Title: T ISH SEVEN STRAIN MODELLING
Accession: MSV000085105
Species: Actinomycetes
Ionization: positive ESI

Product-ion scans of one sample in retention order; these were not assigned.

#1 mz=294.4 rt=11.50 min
294.3 -> 45 / 221.6 -> 100 /
202.3 -> 15 / 202.2 -> 57 /
196.9 -> 9 / 196.8 -> 34 /
196.8 -> 10 / 184.3 -> 4 /
175.7 -> 3 / 131.2 -> 3 /
129.3 -> 3 / 119.0 -> 2 /
114.6 -> 2 / 87.5 -> 6 /
83.0 -> 6 / 73.6 -> 13 /
71.6 -> 2

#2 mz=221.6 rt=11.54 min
221.6 -> 6 / 221.6 -> 100 /
221.6 -> 5 / 202.3 -> 15 /
202.2 -> 58 / 202.2 -> 17 /
196.9 -> 11 / 196.9 -> 4 /
196.9 -> 3 / 196.8 -> 33 /
196.8 -> 8 / 196.8 -> 9 /
184.2 -> 3 / 184.1 -> 3 /
172.4 -> 3 / 169.0 -> 2 /
147.7 -> 3 / 131.4 -> 3 /
131.0 -> 2 / 127.3 -> 3 /
111.5 -> 3 / 96.2 -> 3 /
96.1 -> 2 / 87.5 -> 4 /
87.5 -> 8 / 87.5 -> 3 /
83.5 -> 3 / 83.0 -> 5 /
78.9 -> 3 / 73.6 -> 13

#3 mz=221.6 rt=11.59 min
221.6 -> 100 / 202.3 -> 15 /
202.2 -> 57 / 202.2 -> 3 /
202.2 -> 15 / 196.9 -> 4 /
196.9 -> 11 / 196.9 -> 7 /
196.8 -> 36 / 196.8 -> 8 /
196.8 -> 10 / 184.4 -> 3 /
180.7 -> 2 / 137.2 -> 3 /
117.6 -> 3 / 99.3 -> 2 /
87.5 -> 7 / 87.5 -> 5 /
83.0 -> 5 / 76.7 -> 3 /
73.6 -> 12 / 73.6 -> 4 /
67.2 -> 3 / 65.7 -> 3 /
60.6 -> 3 / 58.9 -> 2

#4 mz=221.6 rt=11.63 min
221.6 -> 100 / 202.2 -> 58 /
202.2 -> 15 / 201.2 -> 3 /
197.2 -> 3 / 196.9 -> 10 /
196.8 -> 34 / 196.8 -> 11 /
190.1 -> 2 / 189.7 -> 2 /
186.2 -> 3 / 183.6 -> 3 /
87.5 -> 6 / 83.0 -> 7 /
82.6 -> 3 / 73.6 -> 14 /
69.0 -> 2 / 65.6 -> 3 /
53.3 -> 3

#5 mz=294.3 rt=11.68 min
294.3 -> 48 / 294.3 -> 4 /
271.9 -> 2 / 268.1 -> 2 /
221.6 -> 100 / 214.2 -> 2 /
202.2 -> 58 / 202.2 -> 17 /
198.4 -> 3 / 196.9 -> 10 /
196.8 -> 31 / 196.8 -> 8 /
184.3 -> 4 / 158.0 -> 2 /
138.0 -> 3 / 104.7 -> 3 /
102.6 -> 3 / 99.9 -> 3 /
87.5 -> 7 / 83.0 -> 7 /
82.4 -> 2 / 73.6 -> 15 /
73.3 -> 3

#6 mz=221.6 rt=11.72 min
221.6 -> 100 / 202.2 -> 58 /
202.2 -> 17 / 201.9 -> 3 /
196.9 -> 9 / 196.8 -> 33 /
196.8 -> 11 / 184.3 -> 3 /
183.9 -> 3 / 138.0 -> 2 /
116.0 -> 3 / 113.1 -> 2 /
87.5 -> 8 / 83.0 -> 5 /
79.9 -> 2 / 77.7 -> 3 /
73.6 -> 12 / 71.9 -> 3 /
69.1 -> 3 / 51.0 -> 2

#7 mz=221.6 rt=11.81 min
221.9 -> 3 / 221.6 -> 100 /
202.2 -> 56 / 196.9 -> 10 /
196.8 -> 32 / 196.8 -> 10 /
184.2 -> 3 / 183.4 -> 3 /
147.4 -> 3 / 141.1 -> 3 /
126.2 -> 3 / 113.2 -> 3 /
100.9 -> 3 / 87.5 -> 9 /
83.0 -> 6 / 73.6 -> 13 /
68.9 -> 2 / 64.0 -> 2

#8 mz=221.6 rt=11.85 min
221.6 -> 100 / 202.2 -> 59 /
196.9 -> 11 / 196.8 -> 33 /
196.8 -> 10 / 184.2 -> 3 /
168.7 -> 2 / 113.6 -> 2 /
111.5 -> 2 / 100.2 -> 2 /
87.5 -> 8 / 83.0 -> 7 /
73.6 -> 15 / 67.6 -> 2 /
60.9 -> 2

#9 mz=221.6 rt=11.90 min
221.6 -> 100 / 221.6 -> 3 /
202.3 -> 14 / 202.2 -> 57 /
202.2 -> 4 / 202.2 -> 15 /
197.0 -> 3 / 196.9 -> 3 /
196.9 -> 11 / 196.9 -> 7 /
196.9 -> 5 / 196.8 -> 34 /
196.8 -> 3 / 196.8 -> 10 /
196.8 -> 9 / 196.7 -> 3 /
184.2 -> 4 / 184.1 -> 3 /
147.7 -> 3 / 141.0 -> 2 /
138.7 -> 2 / 127.1 -> 3 /
125.1 -> 3 / 106.6 -> 2 /
104.1 -> 3 / 99.9 -> 2 /
87.5 -> 6 / 83.8 -> 2 /
83.3 -> 2 / 83.0 -> 7 /
81.1 -> 2 / 73.6 -> 13 /
73.6 -> 7 / 73.6 -> 4 /
62.5 -> 2 / 59.9 -> 2

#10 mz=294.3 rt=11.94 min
294.4 -> 43 / 294.3 -> 3 /
250.9 -> 2 / 250.8 -> 3 /
221.6 -> 100 / 212.9 -> 2 /
202.3 -> 15 / 202.3 -> 3 /
202.2 -> 57 / 202.2 -> 15 /
196.9 -> 9 / 196.9 -> 7 /
196.9 -> 4 / 196.8 -> 35 /
196.8 -> 7 / 196.8 -> 10 /
196.7 -> 4 / 196.5 -> 2 /
184.3 -> 3 / 165.7 -> 2 /
147.7 -> 3 / 133.6 -> 2 /
128.4 -> 2 / 121.6 -> 2 /
113.9 -> 2 / 93.9 -> 2 /
87.5 -> 3 / 87.5 -> 7 /
83.0 -> 5 / 82.2 -> 2 /
79.9 -> 3

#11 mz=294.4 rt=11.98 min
294.4 -> 48 / 294.3 -> 4 /
221.6 -> 100 / 219.4 -> 3 /
202.3 -> 15 / 202.2 -> 58 /
202.2 -> 14 / 196.9 -> 11 /
196.9 -> 8 / 196.8 -> 33 /
196.8 -> 7 / 196.8 -> 9 /
196.8 -> 9 / 196.7 -> 3 /
184.3 -> 3 / 141.1 -> 3 /
119.8 -> 2 / 97.7 -> 2 /
87.5 -> 4 / 87.5 -> 6 /
87.5 -> 3 / 83.0 -> 6 /
80.0 -> 3 / 74.6 -> 2 /
73.6 -> 17 / 72.6 -> 2

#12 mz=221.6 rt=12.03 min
221.6 -> 100 / 218.1 -> 2 /
203.4 -> 3 / 202.3 -> 15 /
202.2 -> 59 / 196.9 -> 10 /
196.8 -> 34 / 196.8 -> 11 /
179.3 -> 3 / 176.2 -> 2 /
154.3 -> 3 / 150.9 -> 2 /
143.1 -> 3 / 141.0 -> 2 /
103.1 -> 2 / 87.5 -> 8 /
83.0 -> 5 / 73.6 -> 15 /
72.0 -> 2 / 51.0 -> 2

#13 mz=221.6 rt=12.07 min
221.6 -> 100 / 202.3 -> 15 /
202.2 -> 57 / 202.2 -> 16 /
196.9 -> 4 / 196.9 -> 10 /
196.9 -> 7 / 196.8 -> 35 /
196.8 -> 8 / 196.8 -> 10 /
196.7 -> 4 / 196.7 -> 2 /
168.3 -> 2 / 143.2 -> 3 /
131.7 -> 2 / 126.4 -> 3 /
101.4 -> 3 / 93.0 -> 2 /
87.5 -> 3 / 87.5 -> 4 /
87.5 -> 7 / 83.0 -> 7 /
73.6 -> 3 / 73.6 -> 16 /
64.3 -> 2 / 62.0 -> 2 /
62.0 -> 2 / 56.6 -> 2 /
56.0 -> 2 / 55.0 -> 2

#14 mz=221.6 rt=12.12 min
221.6 -> 100 / 217.9 -> 2 /
202.2 -> 57 / 196.9 -> 9 /
196.8 -> 33 / 196.8 -> 10 /
184.4 -> 3 / 119.5 -> 3 /
97.0 -> 2 / 90.3 -> 3 /
87.5 -> 3 / 87.5 -> 7 /
86.5 -> 3 / 83.0 -> 6 /
80.7 -> 3 / 73.6 -> 12

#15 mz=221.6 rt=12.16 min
221.6 -> 100 / 202.2 -> 58 /
202.2 -> 15 / 196.9 -> 9 /
196.8 -> 33 / 196.8 -> 10 /
184.3 -> 3 / 174.2 -> 2 /
112.4 -> 2 / 97.9 -> 2 /
87.5 -> 7 / 83.0 -> 5 /
74.4 -> 2 / 73.6 -> 12 /
68.4 -> 2 / 53.6 -> 2

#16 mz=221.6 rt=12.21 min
221.6 -> 100 / 202.3 -> 15 /
202.2 -> 58 / 202.2 -> 15 /
196.9 -> 10 / 196.9 -> 6 /
196.8 -> 34 / 196.8 -> 9 /
196.8 -> 9 / 196.7 -> 4 /
196.7 -> 4 / 195.1 -> 3 /
191.8 -> 2 / 184.1 -> 3 /
181.1 -> 3 / 139.7 -> 2 /
117.2 -> 2 / 104.5 -> 3 /
87.5 -> 4 / 87.5 -> 7 /
83.0 -> 6 / 82.3 -> 3 /
79.6 -> 3 / 74.6 -> 3 /
74.1 -> 2 / 73.6 -> 3 /
73.6 -> 14 / 73.6 -> 7 /
73.6 -> 3 / 73.0 -> 2 /
53.9 -> 2 / 51.0 -> 2

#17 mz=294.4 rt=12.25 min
294.4 -> 47 / 294.3 -> 8 /
263.9 -> 3 / 238.0 -> 3 /
221.6 -> 100 / 202.3 -> 15 /
202.3 -> 4 / 202.2 -> 57 /
202.2 -> 4 / 202.2 -> 15 /
196.9 -> 11 / 196.9 -> 7 /
196.8 -> 33 / 196.8 -> 9 /
196.8 -> 11 / 188.1 -> 3 /
184.3 -> 3 / 157.7 -> 3 /
149.4 -> 2 / 141.0 -> 3 /
134.7 -> 2 / 133.0 -> 3 /
129.3 -> 2 / 112.9 -> 3 /
98.2 -> 3 / 87.5 -> 3 /
87.5 -> 3 / 87.5 -> 6 /
83.0 -> 6 / 73.6 -> 16 /
73.6 -> 5

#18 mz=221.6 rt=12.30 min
221.6 -> 100 / 221.6 -> 4 /
202.3 -> 15 / 202.3 -> 3 /
202.2 -> 57 / 202.2 -> 4 /
202.2 -> 13 / 196.9 -> 10 /
196.9 -> 8 / 196.8 -> 32 /
196.8 -> 11 / 196.8 -> 10 /
196.7 -> 3 / 184.3 -> 3 /
183.7 -> 3 / 176.9 -> 3 /
169.0 -> 2 / 157.7 -> 3 /
153.7 -> 3 / 144.2 -> 3 /
129.5 -> 2 / 120.1 -> 2 /
91.0 -> 2 / 87.5 -> 3 /
87.5 -> 6 / 83.0 -> 6 /
73.6 -> 16 / 66.8 -> 2 /
54.0 -> 2 / 50.9 -> 2

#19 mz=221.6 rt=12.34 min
221.6 -> 100 / 221.6 -> 3 /
221.6 -> 3 / 209.6 -> 2 /
202.3 -> 15 / 202.3 -> 4 /
202.2 -> 57 / 202.2 -> 14 /
197.0 -> 3 / 196.9 -> 12 /
196.9 -> 5 / 196.8 -> 33 /
196.8 -> 8 / 196.8 -> 9 /
184.3 -> 4 / 140.8 -> 2 /
90.3 -> 2 / 87.9 -> 2 /
87.5 -> 4 / 87.5 -> 7 /
87.5 -> 3 / 83.0 -> 6 /
73.6 -> 15 / 66.2 -> 2 /
54.0 -> 2 / 53.4 -> 2 /
51.8 -> 2

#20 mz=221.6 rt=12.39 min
221.6 -> 100 / 203.4 -> 3 /
202.2 -> 57 / 202.2 -> 16 /
196.9 -> 9 / 196.8 -> 34 /
196.8 -> 9 / 180.7 -> 3 /
161.9 -> 2 / 126.1 -> 3 /
125.1 -> 3 / 92.1 -> 2 /
87.5 -> 7 / 83.0 -> 7 /
75.0 -> 2 / 73.6 -> 10 /
67.7 -> 3 / 59.8 -> 3

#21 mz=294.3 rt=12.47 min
294.4 -> 12 / 294.3 -> 42 /
242.4 -> 2 / 221.6 -> 100 /
202.3 -> 15 / 202.2 -> 58 /
202.2 -> 14 / 196.9 -> 4 /
196.9 -> 9 / 196.9 -> 5 /
196.8 -> 34 / 196.8 -> 3 /
196.8 -> 7 / 196.8 -> 10 /
184.4 -> 4 / 184.3 -> 4 /
163.9 -> 2 / 155.1 -> 2 /
140.9 -> 3 / 123.3 -> 2 /
107.4 -> 2 / 100.5 -> 2 /
93.2 -> 3 / 92.1 -> 2 /
87.5 -> 4 / 87.5 -> 7 /
87.5 -> 3 / 83.0 -> 7 /
73.6 -> 12 / 73.6 -> 2 /
72.1 -> 3

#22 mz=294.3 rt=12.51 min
294.4 -> 5 / 294.3 -> 49 /
278.8 -> 3 / 269.7 -> 3 /
254.2 -> 3 / 250.9 -> 3 /
250.1 -> 3 / 222.9 -> 2 /
221.6 -> 100 / 202.3 -> 16 /
202.2 -> 59 / 202.2 -> 14 /
201.9 -> 3 / 196.9 -> 11 /
196.9 -> 6 / 196.9 -> 3 /
196.8 -> 34 / 196.8 -> 8 /
196.8 -> 9 / 196.7 -> 5 /
153.1 -> 2 / 135.0 -> 2 /
129.3 -> 2 / 116.4 -> 3 /
112.5 -> 3 / 111.9 -> 3 /
98.3 -> 3 / 97.5 -> 3 /
87.5 -> 5 / 87.5 -> 7 /
87.5 -> 4 / 83.0 -> 7 /
82.0 -> 2 / 73.6 -> 16 /
72.1 -> 2 / 71.2 -> 3

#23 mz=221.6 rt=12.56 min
221.6 -> 100 / 202.3 -> 15 /
202.2 -> 58 / 202.2 -> 16 /
196.9 -> 10 / 196.9 -> 6 /
196.8 -> 33 / 196.8 -> 9 /
196.8 -> 11 / 196.7 -> 3 /
196.7 -> 4 / 184.3 -> 4 /
178.4 -> 3 / 127.4 -> 2 /
112.9 -> 2 / 96.9 -> 2 /
87.5 -> 7 / 87.5 -> 4 /
83.8 -> 2 / 83.0 -> 5 /
76.3 -> 2 / 73.6 -> 12 /
69.1 -> 2 / 66.4 -> 2 /
62.9 -> 2 / 61.5 -> 2 /
56.3 -> 3 / 52.1 -> 2

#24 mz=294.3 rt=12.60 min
294.3 -> 49 / 294.3 -> 6 /
294.2 -> 2 / 294.2 -> 2 /
284.3 -> 2 / 250.1 -> 2 /
221.6 -> 100 / 202.4 -> 4 /
202.3 -> 15 / 202.2 -> 58 /
202.2 -> 15 / 197.0 -> 3 /
196.9 -> 10 / 196.9 -> 6 /
196.8 -> 33 / 196.8 -> 8 /
196.8 -> 8 / 196.7 -> 4 /
184.3 -> 3 / 145.4 -> 2 /
110.0 -> 2 / 89.5 -> 2 /
88.4 -> 2 / 87.5 -> 7 /
84.5 -> 2 / 83.0 -> 7 /
80.0 -> 2 / 79.3 -> 2 /
73.6 -> 16 / 73.6 -> 3 /
72.7 -> 3

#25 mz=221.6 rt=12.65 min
221.6 -> 100 / 202.6 -> 3 /
202.3 -> 15 / 202.2 -> 57 /
202.2 -> 15 / 197.0 -> 3 /
196.9 -> 11 / 196.9 -> 7 /
196.8 -> 32 / 196.8 -> 9 /
196.8 -> 10 / 196.7 -> 3 /
184.3 -> 3 / 161.0 -> 2 /
141.8 -> 2 / 116.4 -> 3 /
90.3 -> 3 / 87.5 -> 3 /
87.5 -> 6 / 87.5 -> 5 /
83.0 -> 5 / 73.6 -> 11 /
73.6 -> 3 / 72.7 -> 3 /
53.3 -> 2 / 53.0 -> 2

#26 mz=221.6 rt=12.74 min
221.6 -> 100 / 221.6 -> 3 /
202.3 -> 14 / 202.2 -> 56 /
202.2 -> 15 / 196.9 -> 10 /
196.9 -> 8 / 196.9 -> 3 /
196.8 -> 32 / 196.8 -> 9 /
196.8 -> 11 / 196.7 -> 4 /
184.4 -> 3 / 184.2 -> 2 /
183.7 -> 3 / 183.0 -> 2 /
150.0 -> 2 / 108.7 -> 2 /
100.0 -> 2 / 87.5 -> 5 /
87.5 -> 4 / 83.0 -> 6 /
73.6 -> 5 / 73.6 -> 15 /
73.6 -> 4 / 69.7 -> 3 /
60.5 -> 3 / 60.1 -> 2 /
54.8 -> 3

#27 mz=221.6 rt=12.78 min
221.6 -> 100 / 202.2 -> 58 /
196.9 -> 7 / 196.8 -> 35 /
196.8 -> 10 / 190.9 -> 2 /
184.4 -> 4 / 184.0 -> 3 /
183.6 -> 3 / 138.9 -> 2 /
137.3 -> 3 / 87.5 -> 4 /
87.5 -> 6 / 83.0 -> 8 /
78.2 -> 3 / 73.6 -> 15 /
68.5 -> 3 / 65.0 -> 2

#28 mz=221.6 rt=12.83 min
221.6 -> 100 / 202.2 -> 58 /
202.2 -> 13 / 199.8 -> 3 /
196.9 -> 9 / 196.8 -> 32 /
196.8 -> 11 / 183.9 -> 2 /
138.6 -> 2 / 117.0 -> 2 /
98.1 -> 2 / 87.5 -> 6 /
83.0 -> 6 / 81.1 -> 3 /
76.0 -> 2 / 73.6 -> 12 /
71.8 -> 2 / 62.8 -> 2

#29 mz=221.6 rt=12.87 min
221.6 -> 100 / 202.6 -> 3 /
202.2 -> 59 / 196.9 -> 10 /
196.8 -> 36 / 196.8 -> 10 /
184.4 -> 3 / 158.9 -> 3 /
156.6 -> 3 / 87.5 -> 6 /
83.0 -> 6 / 81.4 -> 3 /
73.6 -> 14 / 54.4 -> 3 /
54.0 -> 2

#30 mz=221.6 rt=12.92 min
221.6 -> 100 / 221.6 -> 3 /
218.0 -> 3 / 202.3 -> 16 /
202.3 -> 3 / 202.2 -> 58 /
202.2 -> 3 / 202.2 -> 2 /
202.2 -> 16 / 196.9 -> 2 /
196.9 -> 10 / 196.9 -> 7 /
196.8 -> 35 / 196.8 -> 3 /
196.8 -> 8 / 196.8 -> 9 /
196.7 -> 3 / 162.0 -> 2 /
158.1 -> 2 / 148.7 -> 3 /
137.6 -> 3 / 124.1 -> 2 /
111.9 -> 2 / 99.0 -> 2 /
89.2 -> 3 / 87.5 -> 3 /
87.5 -> 7 / 87.5 -> 3 /
87.5 -> 4 / 84.9 -> 2 /
83.0 -> 7 / 74.3 -> 3 /
73.6 -> 16 / 71.4 -> 3 /
61.1 -> 2 / 58.1 -> 3
